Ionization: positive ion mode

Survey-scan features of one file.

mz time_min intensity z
949.519 0.83 5.1e2 -
1048.473 0.83 4.8e2 -
343.812 0.83 4.4e2 -
1149.429 0.83 3.4e2 -
1252.378 0.83 2.8e2 -
1250.384 0.83 2.8e2 -
707.650 0.83 2.5e2 -
729.645 0.83 2.4e2 -
648.666 0.83 2.3e2 -
1353.332 0.83 2.0e2 -
749.619 0.83 2.0e2 -
527.742 0.83 2.0e2 -
931.556 0.83 1.9e2 -
830.597 0.83 1.9e2 -
1351.336 0.83 1.8e2 -
1153.431 0.83 1.6e2 -
951.527 0.83 1.6e2 -
1010.508 0.83 1.6e2 -
1133.453 0.83 1.5e2 -
590.723 0.83 1.4e2 -
1236.408 0.83 1.2e2 1
1111.458 0.83 1.1e2 -
911.563 0.83 1.0e2 -
644.665 0.84 1.6e3 -
745.618 0.84 1.1e3 -
747.615 0.84 6.7e2 -
545.713 0.84 6.3e2 -
515.691 0.84 2.1e2 -
818.551 0.84 1.3e2 -
104.354 0.84 1.1e2 -
104.101 0.85 9.0e2 -
444.765 0.85 3.1e2 -
105.110 0.85 1.4e2 -
148.058 0.85 3.4e2 -
263.010 0.91 7.0e2 1
383.072 0.91 4.6e2 -
543.125 0.91 4.5e2 1
482.025 0.91 2.8e2 1
715.868 0.91 1.8e2 -
501.944 0.91 1.5e2 -
365.101 0.91 1.2e2 -
499.950 0.92 4.6e2 -
614.911 0.92 2.9e2 1
516.975 0.92 1.6e2 -
649.888 0.92 1.1e2 -
513.959 0.93 2.0e3 1
517.959 0.93 1.4e2 -
497.984 0.93 1.2e2 -
527.979 0.93 1.1e2 -
346.042 0.94 2.2e2 -
277.027 0.95 3.6e2 -
308.085 0.96 6.5e2 1
118.086 0.96 1.8e2 -
783.088 0.97 1.4e2 1
951.000 0.97 1.4e2 1
988.966 0.97 1.4e2 -
396.046 0.98 1.7e3 1
476.004 0.98 9.9e2 1
196.042 0.98 7.7e2 1
358.093 0.98 7.2e2 1
968.974 0.98 5.0e2 1
836.088 0.98 2.8e2 1
585.103 0.98 2.6e2 1
116.069 0.98 1.7e2 -
954.964 0.98 1.6e2 1
462.002 0.98 1.6e2 -
972.971 0.98 1.6e2 1
951.011 0.98 1.6e2 1
966.968 0.98 1.4e2 -
913.053 0.98 1.3e2 -
834.092 0.98 1.3e2 -
233.995 0.98 1.0e2 -
146.062 0.99 1.3e2 -
244.090 0.99 1.3e2 -
966.982 0.99 1.1e2 -
491.970 1.00 1.1e2 -
493.971 1.01 2.7e2 1
230.987 1.03 1.3e2 -
231.972 1.16 2.7e2 1
396.989 1.16 1.3e2 -
324.964 1.17 4.0e2 1
229.966 1.17 1.4e2 -
396.984 1.17 1.1e2 -
236.951 1.18 1.7e2 -
233.965 1.18 1.3e2 -
141.957 1.24 2.4e2 -
177.039 1.24 1.7e2 -
118.084 1.30 3.2e2 -
479.954 1.30 3.1e2 1
277.027 1.31 1.7e2 -
348.065 1.31 1.0e2 -
143.957 1.42 4.2e2 -
184.983 1.45 2.6e2 -
308.080 1.46 1.9e3 -
309.089 1.46 4.2e2 -
310.084 1.46 2.2e2 1
179.046 1.46 1.8e2 -
101.965 1.46 1.4e2 -
291.968 1.46 1.0e2 -
289.976 1.49 1.9e2 1
